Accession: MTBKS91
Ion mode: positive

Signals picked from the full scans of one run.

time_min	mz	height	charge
6.17	175.148	3.7e4	-
6.17	131.085	3.6e4	-
6.17	385.149	3.4e4	-
6.17	461.228	2.9e4	-
6.20	232.191	3.6e5	-
6.20	774.282	2.3e5	-
6.20	531.262	1.8e5	-
6.20	338.181	1.1e5	-
6.20	187.133	1.1e5	-
6.20	245.186	9.3e4	-
6.20	321.154	8.4e4	-
6.20	425.066	7.8e4	-
6.20	400.160	6.9e4	-
6.20	367.196	6.4e4	-
6.20	217.541	5.3e4	-
6.20	454.019	4.1e4	-
6.20	226.547	3.9e4	-
6.20	189.148	3.7e4	-
6.20	281.102	3.4e4	-
6.20	466.092	3.0e4	-
6.20	486.197	2.9e4	-
6.23	165.054	3.4e5	-
6.23	389.217	2.5e5	1
6.23	377.084	2.2e5	-
6.23	327.107	2.2e5	-
6.23	440.148	1.6e5	-
6.23	238.071	1.3e5	-
6.23	353.166	1.2e5	-
6.23	758.252	8.7e4	-
6.23	238.055	7.7e4	-
6.23	444.207	6.6e4	-
6.23	394.243	6.4e4	-
6.23	485.123	6.1e4	-
6.23	147.044	5.9e4	-
6.23	409.170	5.6e4	-
6.23	698.335	4.7e4	-
6.23	424.254	3.6e4	-
6.23	192.065	3.3e4	-
6.25	404.155	3.7e5	-
6.25	225.076	3.0e5	-
6.25	343.175	2.2e5	-
6.25	340.196	1.7e5	-
6.25	393.151	1.4e5	-
6.25	241.107	1.3e5	-
6.25	230.175	1.1e5	-
6.25	285.158	9.5e4	-
6.25	355.196	8.5e4	-
6.25	207.065	7.9e4	-
6.25	223.096	3.6e4	-
6.25	532.232	3.3e4	-
6.25	306.118	3.0e4	-
6.28	307.176	2.0e5	-
6.28	476.140	1.9e5	-
6.28	470.123	1.3e5	-
6.28	204.105	6.8e4	-
6.28	349.186	3.5e4	-
6.31	157.086	3.7e5	-
6.31	360.129	3.3e5	-
6.31	325.139	3.0e5	-
6.31	474.176	3.0e5	1
6.31	337.149	2.8e5	-
6.31	504.219	2.0e5	-
6.31	177.054	1.6e5	-
6.31	188.110	1.5e5	-
6.31	359.131	1.2e5	-
6.31	355.222	1.1e5	-
6.31	341.138	1.1e5	-
6.31	517.159	1.0e5	-
6.31	379.100	8.1e4	-
6.31	284.095	7.8e4	-
6.31	361.107	6.9e4	-
6.31	364.196	5.2e4	-
6.31	163.075	5.1e4	-
6.31	212.092	5.0e4	-
6.31	193.122	3.5e4	-
6.31	228.086	3.4e4	-
6.34	388.254	2.3e5	-
6.34	361.149	2.2e5	-
6.34	290.142	1.1e5	-
6.34	437.202	1.1e5	-
6.34	800.355	9.9e4	-
6.34	199.096	8.4e4	-
6.34	454.228	7.4e4	-
6.34	542.259	6.5e4	-
6.34	312.228	5.2e4	-
6.34	225.112	4.7e4	-
6.34	523.202	4.2e4	-
6.34	318.227	3.1e4	-
6.34	343.139	3.0e4	-
6.36	325.113	4.0e5	1
6.36	447.186	3.3e5	-
6.36	183.101	2.5e5	-
6.36	389.180	2.3e5	1
6.36	345.154	1.8e5	-
6.36	469.168	1.3e5	-
6.36	756.329	1.1e5	-
6.36	578.226	8.2e4	-
6.36	322.168	6.8e4	-
6.36	442.228	6.8e4	-
6.36	579.230	6.6e4	-
6.36	736.360	6.2e4	-
6.36	193.143	5.6e4	-
6.36	426.233	4.9e4	-
6.36	309.133	3.9e4	-
6.36	411.162	3.5e4	-
6.36	191.106	3.4e4	-
6.39	445.182	4.1e5	-
6.39	259.081	3.2e5	-
6.39	448.747	2.0e5	-
6.39	405.173	1.2e5	-
6.39	347.170	1.1e5	-
6.39	211.073	9.9e4	-
6.39	266.138	9.8e4	-
6.39	509.177	8.5e4	-
6.39	436.218	3.0e4	-
6.42	692.346	2.3e5	-
6.42	384.223	2.2e5	-
6.42	324.201	2.2e5	1
6.42	654.297	1.8e5	-
6.42	205.143	1.8e5	-
6.42	428.155	1.8e5	-
6.42	276.180	1.6e5	-
6.42	145.122	1.6e5	-
6.42	209.153	1.5e5	-
6.42	134.063	1.5e5	-
6.42	508.232	1.4e5	-
6.42	427.217	1.3e5	-
6.42	754.313	1.2e5	-
6.42	179.070	1.1e5	-
6.42	143.107	9.1e4	-
6.42	384.186	9.0e4	-
6.42	367.196	7.9e4	-
6.42	109.101	7.7e4	-
6.42	526.249	7.0e4	-
6.42	161.117	6.9e4	-
6.42	406.243	6.2e4	-
6.42	196.068	5.4e4	-
6.42	358.168	4.9e4	-
6.42	323.170	4.4e4	-
6.42	818.308	4.0e4	-
6.42	330.134	3.9e4	-
6.42	149.096	3.8e4	-
6.42	167.107	3.8e4	-
6.42	151.096	3.2e4	-
6.45	404.155	3.8e5	-
6.45	542.244	3.5e5	1
6.45	474.176	3.4e5	-
6.45	363.165	3.2e5	-
6.45	283.117	3.1e5	-
6.45	337.149	2.7e5	-
6.45	201.112	2.6e5	-
6.45	369.191	2.5e5	-
6.45	129.127	2.2e5	-
6.45	187.123	1.6e5	-
6.45	319.139	1.5e5	-
6.45	428.191	1.4e5	-
6.45	204.069	1.4e5	-
6.45	432.259	1.2e5	-
6.45	127.112	6.0e4	-
6.45	436.342	3.6e4	-
6.45	450.270	3.0e4	-
6.48	353.144	3.8e5	-
6.48	147.138	3.5e5	-
6.48	295.175	2.7e5	-
6.48	225.076	1.9e5	-
6.48	229.143	1.8e5	-
6.48	629.256	1.8e5	1
6.48	382.207	1.6e5	-
6.48	203.128	1.6e5	-
6.48	326.217	1.2e5	-
6.48	512.270	1.2e5	-
6.48	312.201	1.1e5	-
6.48	111.117	9.9e4	-
6.48	211.133	9.2e4	-
6.48	159.101	9.2e4	-
6.48	452.249	7.9e4	-
6.48	510.255	6.5e4	-
6.48	260.059	6.3e4	-
6.48	325.128	6.1e4	-
6.48	197.860	5.4e4	-
6.48	579.266	4.9e4	-
6.48	365.180	4.5e4	-
6.48	1102.701	4.0e4	-
6.48	513.197	3.7e4	-
6.48	183.138	3.2e4	-
6.48	350.217	3.0e4	-
6.48	290.196	2.9e4	-
6.51	177.112	3.6e5	-
6.51	272.269	2.1e5	-
6.51	408.223	1.7e5	-
6.51	136.638	1.2e5	-
6.51	302.232	1.1e5	-
6.51	197.117	1.1e5	-
6.51	380.228	5.0e4	-
6.51	376.196	5.0e4	-
6.51	157.122	4.8e4	-
6.51	146.165	4.6e4	-
6.51	266.232	4.0e4	-
6.51	748.408	3.9e4	-
6.51	638.216	3.6e4	-
